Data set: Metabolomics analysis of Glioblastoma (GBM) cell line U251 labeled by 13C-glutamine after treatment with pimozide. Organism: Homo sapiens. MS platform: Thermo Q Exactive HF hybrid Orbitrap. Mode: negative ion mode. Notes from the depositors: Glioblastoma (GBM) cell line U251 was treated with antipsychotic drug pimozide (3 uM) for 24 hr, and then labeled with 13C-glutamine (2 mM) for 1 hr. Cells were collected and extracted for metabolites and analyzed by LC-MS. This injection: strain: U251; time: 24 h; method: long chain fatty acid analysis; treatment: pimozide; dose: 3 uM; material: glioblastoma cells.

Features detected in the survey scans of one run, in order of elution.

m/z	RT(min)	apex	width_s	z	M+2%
585.366	14.56	4.5e5	3	1	-
593.407	14.56	3.7e5	3	1	-
416.317	14.56	1.2e5	3	1	-
608.426	14.56	1.0e5	3	1	-
351.255	14.57	1.1e5	3	1	-
351.291	14.58	2.3e5	3	1	-
347.221	14.58	1.7e5	4	1	-
291.233	14.58	1.4e5	4	1	-
552.331	14.58	1.2e5	13	-	-
373.297	14.58	2.8e5	3	1	-
571.349	14.58	2.7e5	3	1	-
359.281	14.58	1.4e5	3	1	-
361.237	14.58	9.7e4	4	1	-
564.345	14.58	2.0e5	3	1	11
398.328	14.58	1.5e5	4	1	-
453.323	14.61	1.1e5	3	-	-
439.307	14.61	1.5e5	3	1	-
247.207	14.61	1.2e5	7	1	-
599.380	14.61	1.7e5	3	1	-
453.359	14.62	3.6e5	3	1	-
434.337	14.62	3.2e5	5	-	-
327.254	14.62	2.5e5	4	1	-
501.319	14.62	9.3e4	3	1	-
353.216	14.62	3.0e5	7	-	-
283.228	14.63	3.0e5	3	1	-
534.320	14.63	8.9e4	4	1	-
416.285	14.63	5.5e5	4	1	9
557.277	14.63	2.7e5	3	1	23
276.992	14.63	1.5e5	123	-	-
645.391	14.63	1.3e5	3	1	-
441.323	14.63	2.9e5	4	1	9
337.237	14.64	1.1e5	3	1	-
782.997	14.64	1.5e5	3	-	-
269.249	14.64	1.4e5	8	-	-
323.221	14.64	1.4e5	3	-	-
725.390	14.65	2.0e5	6	-	-
358.995	14.65	9.5e4	32	-	-
527.396	14.66	8.7e4	3	1	-
242.176	14.66	5.0e5	3	1	-
447.334	14.66	2.5e5	4	1	-
458.360	14.67	1.2e5	3	-	-
224.029	14.67	2.7e5	3	-	-
509.120	14.67	2.6e5	3	-	-
225.025	14.67	1.6e5	3	-	-
241.056	14.67	6.8e5	3	-	-
441.370	14.68	1.7e5	3	1	-
282.244	14.68	2.3e5	3	1	-
735.532	14.68	1.0e5	3	1	-
242.057	14.68	9.2e4	3	-	-
596.431	14.69	1.2e5	3	-	-
415.306	14.69	9.0e4	5	-	-
375.302	14.70	1.2e5	3	-	-
471.333	14.71	1.8e5	5	-	-
455.386	14.71	1.5e5	4	1	-
356.281	14.71	1.6e5	4	1	-
653.408	14.71	1.0e5	3	-	-
635.545	14.72	1.4e5	2	1	-
417.180	14.72	1.2e5	13	-	-
414.203	14.72	1.0e5	1	-	-
439.197	14.73	5.7e5	2	1	-
413.201	14.73	3.0e5	2	-	-
350.256	14.73	1.9e5	2	-	-
438.201	14.73	1.5e5	2	-	-
353.271	14.73	9.2e4	2	-	-
315.145	14.73	8.9e4	4	-	-
351.250	14.73	2.8e5	3	-	-
317.248	14.73	2.5e5	3	1	-
786.534	14.73	8.9e4	6	-	-
341.307	14.74	3.2e5	3	-	-
417.278	14.74	2.0e5	2	-	-
737.390	14.74	1.3e5	3	-	-
461.349	14.74	1.1e5	1	-	-
317.005	14.74	1.1e5	5	-	-
299.016	14.74	1.1e5	4	-	-
424.306	14.74	9.8e4	2	-	-
329.160	14.74	9.8e4	2	-	-
249.019	14.74	9.4e4	5	-	-
688.459	14.74	2.9e5	3	1	-
267.009	14.74	1.3e5	2	-	-
442.327	14.74	1.9e5	2	1	-
428.310	14.74	1.5e5	3	-	-
675.445	14.74	1.5e5	3	-	-
331.141	14.75	1.1e5	3	-	-
231.088	14.75	1.1e5	13	-	-
464.347	14.75	1.0e5	3	-	-
600.382	14.75	1.0e5	2	-	-
441.323	14.75	5.5e5	3	-	-
427.307	14.75	4.9e5	4	-	-
366.302	14.75	1.9e5	3	-	-
515.487	14.75	1.7e5	1	-	-
637.543	14.76	6.1e5	3	1	-
674.444	14.76	3.8e5	4	-	-
405.224	14.76	3.2e5	6	-	-
514.483	14.76	3.0e5	3	-	-
293.177	14.76	2.5e5	6	-	-
273.098	14.76	1.7e5	4	-	-
320.221	14.76	1.2e5	2	-	-
616.462	14.76	9.1e4	2	-	-
477.359	14.76	5.2e5	3	1	-
419.240	14.76	3.0e5	5	-	-
613.398	14.76	1.8e5	3	-	-
421.333	14.76	2.2e5	3	-	-
405.174	14.76	1.4e5	1	-	-
674.583	14.76	5.8e5	3	1	-
353.163	14.76	4.4e5	4	-	-
298.239	14.76	4.0e5	4	-	-
325.184	14.76	3.7e5	3	-	-
186.114	14.76	3.6e5	5	-	-
463.343	14.76	3.6e5	3	-	-
599.379	14.76	3.4e5	2	-	-
615.460	14.76	2.5e5	5	-	-
561.490	14.76	2.5e5	3	1	-
311.169	14.76	2.1e5	4	-	-
323.014	14.76	2.0e5	24	-	-
535.464	14.76	1.5e5	4	-	-
291.210	14.77	2.3e5	3	-	-
431.195	14.77	2.0e5	7	-	-
216.854	14.77	1.9e5	2	-	-
375.133	14.77	1.6e5	2	-	-
335.227	14.77	1.5e5	2	-	-
627.415	14.77	3.5e5	5	1	-
315.254	14.77	3.1e5	4	-	-
261.253	14.77	3.0e5	4	-	-
284.999	14.77	1.4e5	11	-	-
339.201	14.77	1.6e5	2	-	-
358.161	14.77	9.9e4	4	-	-
399.165	14.78	1.4e5	3	-	-
629.414	14.78	1.5e5	3	-	-
313.239	14.78	2.6e5	3	-	-
376.130	14.78	1.6e5	3	-	-
461.363	14.78	2.4e5	2	-	-
506.363	14.78	2.0e5	3	-	-
607.347	14.78	1.9e5	2	-	-
245.103	14.78	1.8e5	4	-	-
265.147	14.78	9.6e4	4	-	-
374.132	14.78	3.9e5	4	-	-
601.444	14.79	1.3e5	4	-	-
345.156	14.79	9.8e4	14	-	-
347.226	14.79	4.9e5	10	1	-
506.325	14.79	1.5e5	6	-	-
321.242	14.79	1.3e5	3	-	-
727.449	14.79	1.2e5	2	-	-
405.017	14.79	1.2e5	1	-	-
439.197	14.79	1.1e5	1	-	-
656.313	14.80	9.5e4	1	-	-
239.129	14.80	1.0e5	9	-	-
391.001	14.80	8.9e4	20	-	-
201.077	14.80	1.0e5	9	-	-
351.009	14.80	9.1e4	13	-	-
340.211	14.80	8.8e4	2	-	-
307.256	14.81	2.3e5	6	-	-
677.370	14.82	2.1e5	5	-	-
375.187	14.82	1.3e5	3	1	28
485.349	14.84	2.5e5	4	1	-
477.322	14.85	1.5e5	3	-	-
627.354	14.85	1.4e5	6	-	-
491.338	14.85	9.6e4	3	-	-
465.369	14.86	1.1e5	3	1	-
599.378	14.86	9.8e4	3	1	-
597.547	14.86	5.2e5	5	1	10
468.231	14.86	1.1e5	7	-	-
466.231	14.86	9.1e4	7	-	-
396.349	14.87	1.8e5	3	1	-
467.229	14.88	3.0e5	7	-	-
397.235	14.88	2.4e5	3	1	-
429.175	14.88	2.3e5	3	-	-
411.252	14.88	1.9e5	3	1	-
424.229	14.88	1.0e5	5	1	-
255.089	14.88	9.3e4	8	-	-
441.232	14.89	4.7e5	4	1	12
415.307	14.89	1.4e5	4	1	-
273.135	14.89	9.6e4	9	-	-
377.283	14.89	4.5e5	4	1	33
402.302	14.89	4.0e5	3	1	11
471.333	14.89	1.8e5	5	-	-
698.393	14.89	1.7e5	2	1	-
196.026	14.89	1.6e5	7	-	-
429.323	14.89	1.1e5	4	1	-
691.609	14.89	1.0e5	3	1	-
234.976	14.89	1.0e5	18	-	-
467.375	14.90	1.2e5	3	1	-
691.401	14.90	4.1e5	2	1	44
299.260	14.91	4.4e5	3	1	-
718.420	14.91	2.6e5	2	1	11
283.265	14.91	9.6e4	18	-	-
610.191	14.91	1.3e5	2	1	-
471.276	14.91	1.2e5	3	1	-
327.291	14.91	2.4e5	3	1	-
701.430	14.91	2.2e5	2	1	14
355.286	14.95	4.8e5	5	1	4
485.349	14.96	1.9e5	3	1	-
578.347	14.96	2.6e5	20	-	-
355.322	14.96	1.2e5	3	1	-
293.249	14.97	5.5e5	3	1	-
664.457	14.98	1.6e5	3	1	-
650.442	14.98	3.2e5	3	1	-
368.318	14.98	1.8e5	3	1	-
579.351	14.98	9.2e4	13	-	-
536.372	14.99	1.6e5	3	1	-
477.323	15.00	2.0e5	3	1	11
